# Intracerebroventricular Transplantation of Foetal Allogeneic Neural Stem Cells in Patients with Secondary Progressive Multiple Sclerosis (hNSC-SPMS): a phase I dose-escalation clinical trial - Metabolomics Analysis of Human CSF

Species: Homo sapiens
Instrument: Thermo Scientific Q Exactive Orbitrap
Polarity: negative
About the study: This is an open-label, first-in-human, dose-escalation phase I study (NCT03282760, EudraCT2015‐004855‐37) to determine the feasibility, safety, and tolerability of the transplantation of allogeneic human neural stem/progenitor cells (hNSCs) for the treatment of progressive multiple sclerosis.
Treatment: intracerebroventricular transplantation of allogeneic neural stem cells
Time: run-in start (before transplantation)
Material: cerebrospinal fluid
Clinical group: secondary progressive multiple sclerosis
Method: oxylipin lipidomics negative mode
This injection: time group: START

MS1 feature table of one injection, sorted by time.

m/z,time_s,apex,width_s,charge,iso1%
451.023,303,2.0e4,2,-,-
523.062,303,2.7e5,2,1,43
375.025,303,6.0e4,15,-,-
108.044,303,2.8e4,15,-,-
342.265,304,2.8e4,3,-,-
483.041,305,1.6e5,3,1,34
537.096,305,8.9e4,3,1,36
502.375,305,3.8e4,2,-,-
597.081,305,1.0e5,3,-,-
531.318,305,8.7e4,3,1,39
471.025,305,2.4e4,2,-,-
699.077,306,1.5e5,5,-,-
233.924,306,3.0e4,2,-,-
639.127,306,2.2e4,6,-,-
453.037,306,3.0e5,3,1,22
232.924,306,2.2e5,3,-,-
602.089,306,1.7e5,3,1,43
350.970,306,1.7e5,3,1,23
274.972,306,1.4e5,3,-,-
507.002,306,1.2e5,3,1,35
305.964,306,9.7e4,3,-,-
731.067,306,9.6e4,3,1,68
653.086,306,8.9e4,3,1,66
393.017,306,8.8e4,3,1,23
306.961,306,7.6e4,3,-,-
701.075,306,7.6e4,4,1,39
564.344,306,7.1e4,2,1,26
641.017,306,4.1e4,3,1,57
539.013,306,4.0e4,3,-,-
615.110,306,4.0e4,3,-,-
389.059,306,2.9e4,2,-,-
624.109,306,2.8e4,2,-,-
533.005,306,2.6e4,3,-,-
234.921,306,2.6e4,2,-,-
563.036,306,2.5e4,3,-,-
638.127,306,2.4e4,4,-,-
268.943,306,2.2e4,2,-,-
537.077,306,2.1e4,2,-,-
579.000,306,2.0e4,2,-,-
509.011,307,3.1e5,2,1,46
539.093,307,2.5e5,3,1,42
347.011,307,2.2e5,3,1,22
671.100,307,2.1e5,2,1,51
418.959,307,1.4e5,3,1,29
465.056,307,1.3e5,3,1,39
491.090,307,1.1e5,3,1,30
667.049,307,1.1e5,3,1,60
643.141,307,6.4e4,3,1,58
561.057,307,6.2e4,2,1,41
627.109,307,5.4e4,4,1,62
581.048,307,5.2e4,3,-,-
527.021,307,4.9e4,2,1,34
589.070,307,4.7e4,3,-,-
643.059,307,4.0e4,2,-,-
582.049,307,4.0e4,2,-,-
490.998,307,3.1e4,3,-,-
713.053,307,3.0e4,3,-,-
478.294,307,3.0e4,3,-,-
607.000,307,2.9e4,3,-,-
700.983,307,2.9e4,1,-,-
317.019,307,2.6e4,3,-,-
534.021,307,2.1e4,1,-,-
645.066,307,1.7e5,3,1,60
700.077,307,8.4e4,4,-,-
525.042,307,2.3e4,5,-,-
655.422,307,2.4e5,3,1,43
635.037,307,1.9e5,3,1,55
315.058,307,1.5e5,3,-,-
659.027,307,1.4e5,4,1,44
647.110,307,1.2e5,3,1,47
623.126,307,7.5e4,4,1,37
725.323,307,7.4e4,3,1,44
632.124,307,4.9e4,3,1,46
701.428,307,4.6e4,2,1,58
689.092,307,2.9e4,3,1,50
611.133,307,2.8e4,3,-,-
342.960,307,2.3e4,3,-,-
691.399,307,2.2e4,2,-,-
612.134,307,2.1e4,2,-,-
317.055,307,2.0e4,3,-,-
698.287,308,4.0e4,3,-,-
639.034,308,3.9e4,3,-,-
701.165,308,3.6e4,3,1,56
662.056,308,2.0e4,2,-,-
369.141,308,9.5e4,3,1,22
415.147,308,3.6e4,3,-,-
257.212,308,2.3e4,5,-,-
333.138,309,8.5e4,3,1,24
583.257,309,9.7e4,3,1,32
613.075,310,5.2e4,4,1,59
553.037,310,3.0e4,4,-,-
351.221,310,3.3e4,3,-,-
363.222,311,3.4e4,3,-,-
357.014,311,2.7e5,3,-,-
431.124,311,5.1e4,4,-,-
713.324,311,2.5e4,2,-,-
597.081,312,2.3e5,3,1,51
271.228,312,8.4e4,3,1,19
643.087,312,8.0e4,3,1,49
559.039,312,6.2e4,2,1,47
433.011,312,5.2e4,2,1,29
569.068,312,4.4e4,2,1,52
223.375,312,3.7e4,3,-,-
633.058,312,3.5e4,3,1,51
353.216,312,3.3e4,4,-,-
477.370,312,2.8e4,3,-,-
239.445,312,2.7e4,5,-,-
165.261,312,2.7e4,5,-,-
591.050,312,2.3e4,2,-,-
451.023,312,2.8e4,2,-,-
107.024,312,2.6e4,23,-,-
733.137,313,1.6e5,2,1,62
531.318,313,5.9e4,3,1,25
723.108,313,3.8e4,2,-,-
725.106,313,3.3e4,2,-,-
724.109,313,2.8e4,2,-,-
687.132,314,2.2e4,2,1,53
387.061,314,3.0e5,3,1,27
302.023,315,2.1e4,4,-,-
321.210,315,1.3e5,4,1,17
573.091,315,7.9e4,2,1,43
685.418,315,2.8e4,2,-,-
301.023,316,1.8e5,6,-,-
165.261,317,3.0e5,2,-,-
639.182,317,1.4e5,3,-,-
378.276,317,1.2e5,12,-,-
626.168,317,2.7e5,3,-,-
223.676,317,2.5e5,2,-,-
164.818,317,2.3e5,2,-,-
239.670,317,2.3e5,2,-,-
301.041,317,1.8e5,3,-,-
224.670,317,1.6e5,1,-,-
297.581,317,1.5e5,2,-,-
136.047,317,2.9e5,3,-,-
221.048,317,2.7e5,2,-,-
164.820,317,2.1e5,1,-,-
118.961,317,8.2e4,2,-,-
243.035,318,1.1e5,4,-,-
210.066,318,9.5e4,4,-,-
598.130,318,1.9e5,3,-,-
627.166,318,1.8e5,3,-,-
167.019,318,1.4e5,3,-,-
150.988,318,1.4e5,4,-,-
326.187,318,1.2e5,2,-,-
133.068,318,1.2e5,1,-,-
138.026,318,9.8e4,2,-,-
509.064,318,3.0e5,2,-,-
284.085,318,1.8e5,2,-,-
391.019,318,1.7e5,2,-,-
599.114,318,1.6e5,1,-,-
311.099,318,1.5e5,3,-,-
643.141,318,1.5e5,2,-,-
449.312,319,1.4e5,2,-,-
531.046,319,1.0e5,2,-,-
101.932,319,6.5e4,2,-,-
199.133,319,4.5e4,3,-,-
238.954,319,1.1e5,3,-,-
657.159,319,7.0e4,10,-,-
158.978,319,5.7e4,2,-,-
201.038,319,4.7e4,3,-,-
154.086,319,4.0e4,17,-,-
567.089,320,2.8e5,4,1,51
495.049,320,1.6e5,2,-,-
433.066,320,9.2e4,2,-,-
607.470,320,8.6e4,2,-,-
240.447,320,7.1e4,1,-,-
731.067,320,6.1e4,3,-,-
780.073,320,5.3e4,2,-,-
159.893,320,3.9e4,15,-,-
223.379,320,1.5e5,2,-,-
433.011,320,1.1e5,2,-,-
377.004,320,9.0e4,2,-,-
451.023,320,8.3e4,1,-,-
595.101,320,7.7e4,2,-,-
432.032,320,6.6e4,3,-,-
594.123,320,5.3e4,2,-,-
494.070,320,3.6e4,2,-,-
173.117,320,3.1e4,16,-,-
299.259,320,4.2e4,4,-,-
140.071,321,7.0e4,18,-,-
213.149,321,5.4e4,17,-,-
146.982,321,4.5e4,15,-,-
379.269,321,4.3e4,3,-,-
149.071,321,3.8e4,10,-,-
183.077,321,2.6e4,2,-,-
301.023,321,2.3e5,3,-,-
431.033,321,1.7e5,8,-,-
282.994,321,1.0e5,3,-,-
729.179,321,5.9e4,14,1,65
301.006,321,5.6e4,2,-,-
316.948,321,4.0e4,2,-,-
241.217,321,3.6e4,3,-,-
125.034,321,3.4e4,7,-,-
233.028,321,3.4e4,1,-,-
156.894,321,3.3e4,14,-,-
433.030,321,3.2e4,5,-,-
215.053,321,2.9e4,2,-,-
106.040,321,4.0e4,17,-,-
155.082,321,3.3e4,16,-,-
141.066,321,3.0e4,16,-,-
115.039,322,4.9e4,18,-,-
126.055,322,4.8e4,18,-,-
121.039,322,4.6e4,16,-,-
132.056,322,2.8e4,5,-,-
733.066,322,2.5e4,3,-,-
241.447,322,2.2e4,2,-,-
122.035,322,2.0e4,16,-,-
222.684,322,1.0e5,1,-,-
317.106,322,5.7e4,5,-,-
557.059,322,4.5e4,3,-,-
137.071,322,4.4e4,16,-,-
121.028,322,3.9e4,17,-,-
164.820,322,2.5e4,3,-,-
744.141,322,2.1e4,3,-,-
125.071,322,2.0e4,15,-,-
123.055,323,4.8e4,16,-,-
120.055,323,4.7e4,14,-,-
601.112,323,3.6e4,2,-,-
165.066,323,2.4e4,5,-,-
109.039,323,6.1e4,17,-,-
660.028,323,4.0e4,5,-,-
138.055,323,2.6e4,16,-,-
259.119,323,2.3e4,4,-,-
616.104,323,2.2e4,4,-,-
291.016,323,2.1e4,2,-,-
589.087,323,1.6e5,2,1,53
391.019,323,1.6e5,2,1,28
593.082,323,2.7e4,2,-,-
269.151,323,2.1e4,15,-,-
163.087,323,2.0e4,14,-,-
509.064,324,3.0e5,2,1,35
418.958,324,2.4e5,2,1,32
531.046,324,1.3e5,2,1,43
759.043,324,9.4e4,3,1,64
553.109,324,8.8e4,2,1,55
433.066,324,7.7e4,2,1,32
467.053,324,6.2e4,2,-,-
437.025,324,5.8e4,2,-,-
535.098,324,5.5e4,3,1,44
662.056,324,5.2e4,2,1,60
223.379,324,5.1e4,2,-,-
643.141,324,5.0e4,2,1,62
527.021,324,4.4e4,3,1,54
491.090,324,4.3e4,2,-,-
318.980,324,3.8e4,2,-,-
576.996,324,3.2e4,3,1,55
658.158,324,3.1e4,8,-,-
525.079,324,2.8e4,3,-,-
662.026,324,2.4e4,3,-,-
705.022,324,2.4e4,2,-,-
361.027,324,2.2e4,2,-,-
713.053,324,1.1e5,3,1,57
689.092,324,1.1e5,3,1,56
735.035,324,4.9e4,3,1,42
453.163,324,3.6e4,2,-,-
689.031,324,3.0e4,2,1,62
703.024,324,2.9e4,2,-,-
683.092,324,2.6e4,3,-,-
657.019,324,2.5e4,2,-,-
447.082,325,2.6e4,4,-,-
497.093,325,1.6e5,12,1,32
439.283,325,5.4e4,2,-,-
489.278,325,3.4e4,3,-,-
451.023,326,9.6e4,4,1,32
775.094,326,2.1e4,3,-,-
271.228,326,1.5e5,3,1,17
433.011,326,1.4e5,3,1,32
649.089,326,1.1e5,3,1,53
591.050,326,4.0e4,3,1,46
773.095,326,2.6e4,3,-,-
569.068,326,2.5e4,4,-,-
774.096,326,2.3e4,3,-,-
595.102,327,2.2e5,3,1,53
493.070,327,1.1e5,4,1,31
505.051,327,5.0e4,3,1,41
457.317,327,4.4e4,3,-,-
573.090,327,4.1e4,3,1,43
659.401,327,4.1e4,3,1,37
537.114,327,3.3e4,4,1,55
369.301,327,3.2e4,2,-,-
227.201,328,1.1e5,3,1,22
295.189,328,5.5e4,2,-,-
654.459,328,2.4e4,4,-,-
541.143,328,2.3e4,5,1,45
345.032,328,2.0e4,10,-,-
581.049,328,3.0e5,3,1,50
739.088,328,1.2e5,3,1,62
734.096,328,6.4e4,3,1,72
761.132,328,5.0e4,3,1,62
707.077,329,3.2e5,3,1,58
490.996,329,1.6e5,3,1,41
224.032,329,1.0e5,9,-,-
649.035,329,8.2e4,2,1,45
717.105,329,8.2e4,3,-,-
718.106,329,6.5e4,3,1,72
307.047,329,4.4e4,3,-,-
641.107,329,4.2e4,3,1,48
755.133,329,2.8e4,3,1,73
672.915,329,2.3e4,1,-,-
748.147,329,2.2e4,3,-,-
721.129,329,1.7e5,3,1,53
725.124,329,5.3e4,3,1,30
233.028,329,5.3e4,2,-,-
159.008,329,3.6e4,3,-,-
238.677,329,2.9e4,3,-,-
685.418,329,2.8e4,4,-,-
153.102,329,2.5e4,16,-,-
568.362,330,7.6e4,3,1,26
597.081,330,3.8e4,3,1,57
433.332,330,3.1e4,3,-,-
374.063,330,4.8e4,6,-,-
327.233,331,2.1e5,2,1,23
691.428,331,4.5e4,5,1,41
395.220,331,2.7e4,2,-,-
283.264,331,1.8e5,3,-,-
659.027,331,9.9e4,3,1,49
731.067,331,7.0e4,5,1,66
299.259,331,4.5e4,3,-,-
643.086,331,3.9e4,2,1,61
613.542,331,3.6e4,3,-,-
323.221,332,7.5e4,3,1,17
585.510,332,5.2e4,3,1,45
351.252,332,4.5e4,3,-,-
116.920,332,2.6e4,8,-,-
352.286,332,2.3e4,2,-,-
297.244,332,8.3e4,4,1,20
655.068,332,4.6e4,2,1,67
717.444,332,4.1e4,3,1,34
443.301,332,2.6e4,2,-,-
585.365,332,2.5e4,2,-,-
583.027,332,2.4e4,2,-,-
613.076,332,2.5e5,2,1,51
649.054,332,5.1e4,2,-,-
659.082,332,3.2e4,3,1,59
282.995,333,9.6e4,4,-,-
651.051,333,4.3e4,2,-,-
433.030,333,3.5e4,4,-,-
650.055,333,3.5e4,2,-,-
301.023,333,3.0e5,5,-,-
490.996,334,2.8e5,2,1,38
739.088,334,1.8e5,2,1,66
557.060,334,1.8e5,3,1,47
723.128,334,1.0e5,2,1,42
785.093,334,9.3e4,3,1,68
387.098,334,8.3e4,3,1,31
457.317,334,8.0e4,2,1,26
649.035,334,6.6e4,2,-,-
755.133,334,6.3e4,3,1,33
163.061,334,5.1e4,2,-,-
775.148,334,4.9e4,3,1,55
759.115,334,4.4e4,2,1,67
740.122,334,3.5e4,2,-,-
589.071,334,2.6e4,2,-,-
653.089,334,2.4e4,3,-,-
729.087,334,2.3e4,3,1,75
160.973,334,2.1e4,7,-,-
734.096,334,1.4e5,2,1,64
657.047,334,7.4e4,3,1,54
611.115,334,6.3e4,3,1,49
775.184,334,4.5e4,3,1,58
641.108,334,4.4e4,3,1,50
627.056,334,4.0e4,2,1,49
525.078,334,3.0e4,3,-,-
480.310,334,2.8e4,2,-,-
770.133,334,2.8e4,2,1,57
748.145,334,2.5e4,3,1,73
625.130,334,2.3e4,3,-,-
565.017,334,2.0e4,4,-,-
422.191,335,1.1e5,19,-,-
146.922,335,2.9e4,7,-,-
171.066,335,2.1e4,7,-,-
124.039,335,2.1e4,15,-,-
463.234,335,5.8e4,17,1,31
595.101,335,4.5e4,2,-,-
474.192,335,3.6e4,3,-,-
242.176,335,2.8e4,3,-,-
506.151,335,2.5e4,2,-,-
127.039,335,2.2e4,1,-,-
472.160,335,2.1e4,2,-,-
215.092,335,2.0e4,8,-,-
538.185,335,2.0e4,2,-,-
493.069,336,2.7e5,3,1,41
537.114,336,2.0e5,3,1,42
375.024,336,1.6e5,4,-,-
139.006,336,1.0e5,6,-,-
256.236,336,1.0e5,4,-,-
509.010,336,8.7e4,3,1,44
407.265,336,7.3e4,2,-,-
429.195,336,6.4e4,3,-,-
573.090,336,6.3e4,2,1,47
667.533,336,6.1e4,2,-,-
470.198,336,5.6e4,2,-,-
451.059,336,5.5e4,2,-,-
421.030,336,5.3e4,2,-,-
505.149,336,3.8e4,3,-,-
515.052,336,3.4e4,2,-,-
519.104,336,3.4e4,2,-,-
418.959,336,3.2e4,3,-,-
504.151,336,3.0e4,2,-,-
227.165,336,2.4e4,15,-,-
